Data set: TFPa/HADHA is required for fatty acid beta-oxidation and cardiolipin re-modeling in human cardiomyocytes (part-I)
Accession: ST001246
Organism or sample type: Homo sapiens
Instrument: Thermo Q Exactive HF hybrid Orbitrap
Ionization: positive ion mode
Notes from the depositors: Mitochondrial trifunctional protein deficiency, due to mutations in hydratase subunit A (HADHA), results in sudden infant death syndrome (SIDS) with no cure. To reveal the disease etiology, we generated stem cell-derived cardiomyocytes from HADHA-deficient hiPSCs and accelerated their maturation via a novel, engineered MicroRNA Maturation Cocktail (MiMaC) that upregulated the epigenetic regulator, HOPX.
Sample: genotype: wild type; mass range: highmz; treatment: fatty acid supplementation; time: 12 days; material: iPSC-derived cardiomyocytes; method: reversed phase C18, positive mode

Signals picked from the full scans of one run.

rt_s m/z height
358 1524.632 9.8e4
358 1557.637 9.4e4
358 1888.404 8.1e4
358 1517.603 7.2e4
358 1560.210 3.6e5
358 1534.109 3.4e5
358 1580.150 3.3e5
358 1570.135 3.1e5
358 1584.118 2.5e5
358 1561.665 1.7e5
358 1937.930 1.5e5
358 1934.410 1.5e5
358 1559.644 1.3e5
358 1564.663 1.2e5
358 1610.139 1.1e5
359 1588.157 3.5e5
359 1554.663 1.5e5
359 1941.448 1.4e5
359 1571.656 1.2e5
359 1595.244 3.5e5
359 1944.467 2.0e5
359 1954.956 1.7e5
359 1566.672 1.6e5
359 1947.970 1.4e5
359 1960.472 1.3e5
359 1932.463 1.1e5
359 1560.129 3.4e5
359 1579.680 2.9e5
359 1575.163 2.9e5
359 1557.177 2.7e5
359 1943.952 2.0e5
359 1547.246 1.8e5
359 1965.976 1.7e5
359 1957.459 1.6e5
359 1202.914 1.3e5
359 1551.651 1.2e5
359 1227.959 7.0e4
359 1928.451 6.7e4
359 1226.854 5.6e4
359 1636.159 5.6e4
359 1232.399 5.5e4
360 1549.196 3.9e5
360 1980.001 2.3e5
360 1586.705 2.2e5
360 1950.483 2.1e5
360 1955.468 1.7e5
360 1577.675 1.5e5
360 1933.958 1.5e5
360 1639.206 1.4e5
360 1594.682 1.4e5
360 1639.708 1.4e5
360 1563.661 1.4e5
360 1952.986 1.2e5
360 1620.183 1.1e5
360 1245.911 1.1e5
360 1539.652 1.0e5
360 1209.399 1.0e5
360 1227.874 4.5e4
360 1592.696 2.8e5
360 1609.743 2.4e5
361 1610.743 4.1e5
361 1215.931 3.9e5
361 1233.386 2.2e5
361 1965.473 1.8e5
361 1945.460 1.6e5
361 1210.382 1.4e5
361 1635.156 8.9e4
361 1262.857 4.7e4
361 1548.199 4.1e5
361 1962.485 2.8e5
361 1982.029 2.6e5
361 1973.481 2.3e5
361 1557.696 1.9e5
361 1956.462 1.5e5
361 1596.714 1.5e5
361 1667.205 1.5e5
361 1951.489 1.2e5
361 1957.980 1.2e5
361 1576.682 1.1e5
361 1245.405 1.1e5
361 1652.159 1.1e5
361 1251.830 9.5e4
361 1240.362 9.2e4
361 1246.901 9.1e4
361 1508.135 8.9e4
361 1266.375 7.0e4
362 1962.987 3.0e5
362 1982.522 2.5e5
362 1624.693 1.8e5
362 1243.879 1.6e5
362 1612.725 1.6e5
362 1641.700 1.4e5
362 1654.187 1.4e5
362 1632.680 1.4e5
362 1953.975 1.3e5
362 1201.391 1.1e5
362 1210.885 9.5e4
362 1237.875 8.7e4
362 1666.187 8.6e4
362 1985.995 3.9e5
362 1554.191 3.9e5
362 1978.466 3.1e5
362 1217.916 2.7e5
362 1984.495 2.7e5
362 1994.996 2.7e5
362 1627.694 2.6e5
362 1967.974 2.5e5
362 1972.979 2.5e5
362 1967.459 2.4e5
362 1982.986 2.3e5
362 1572.667 2.2e5
362 1582.689 2.0e5
362 1656.169 1.9e5
362 1576.915 1.8e5
362 1218.417 1.7e5
362 1230.378 1.0e5
362 1576.611 9.7e4
362 1636.695 9.1e4
362 1676.166 8.7e4
362 1938.969 8.3e4
362 1216.364 6.0e4
363 1589.691 4.0e5
363 1987.479 3.2e5
363 1977.978 2.7e5
363 1584.661 1.9e5
363 1619.202 1.4e5
363 1634.659 9.8e4
363 1559.668 8.3e4
363 1656.661 8.2e4
363 1647.155 6.5e4
363 1212.870 4.5e4
363 1498.122 4.2e5
363 1606.679 4.1e5
363 1617.672 3.2e5
363 1991.472 3.2e5
363 1640.187 3.0e5
363 1995.454 2.7e5
363 1988.977 2.7e5
363 1546.129 2.1e5
363 1974.949 1.9e5
363 1208.386 1.9e5
363 1975.459 1.8e5
363 1643.166 1.7e5
363 1650.158 1.6e5
363 1219.377 1.5e5
363 1965.444 1.3e5
363 1662.169 1.2e5
363 1621.157 1.1e5
363 1631.677 1.0e5
363 1571.661 9.0e4
363 1238.361 7.0e4
364 1593.670 3.2e5
364 1653.268 2.8e5
364 1993.952 2.4e5
364 1980.457 1.8e5
364 1283.857 1.8e5
364 1983.953 1.8e5
364 1523.117 1.7e5
364 1533.169 1.5e5
364 1223.868 6.9e4
364 1605.150 1.8e5
364 1608.656 1.6e5
364 1596.656 1.2e5
364 1612.642 1.1e5
364 1633.656 1.1e5
364 1999.433 1.0e5
364 1645.140 9.1e4
364 1504.165 5.6e4
364 1236.354 4.9e4
365 1602.140 3.5e5
365 1599.629 9.4e4
365 1587.631 7.0e4
365 1624.636 6.8e4
365 1643.645 5.5e4
365 1610.113 3.8e5
365 1636.131 3.7e5
365 1550.140 3.0e5
365 1572.134 1.9e5
365 1658.116 1.8e5
365 1629.258 1.5e5
365 1632.093 1.4e5
365 1601.134 1.2e5
365 1961.932 1.1e5
365 1963.408 9.2e4
365 1970.914 9.0e4
365 1616.646 8.6e4
365 1966.929 8.2e4
365 1305.841 8.1e4
365 1956.419 7.8e4
365 1950.416 6.1e4
365 1592.635 6.0e4
365 1210.864 4.9e4
365 1673.109 4.4e4
366 1959.904 8.0e4
366 1574.629 6.1e4
366 1939.406 5.3e4
366 1395.869 4.5e4
366 1941.408 4.2e4
366 1530.149 3.3e5
366 1427.106 1.9e5
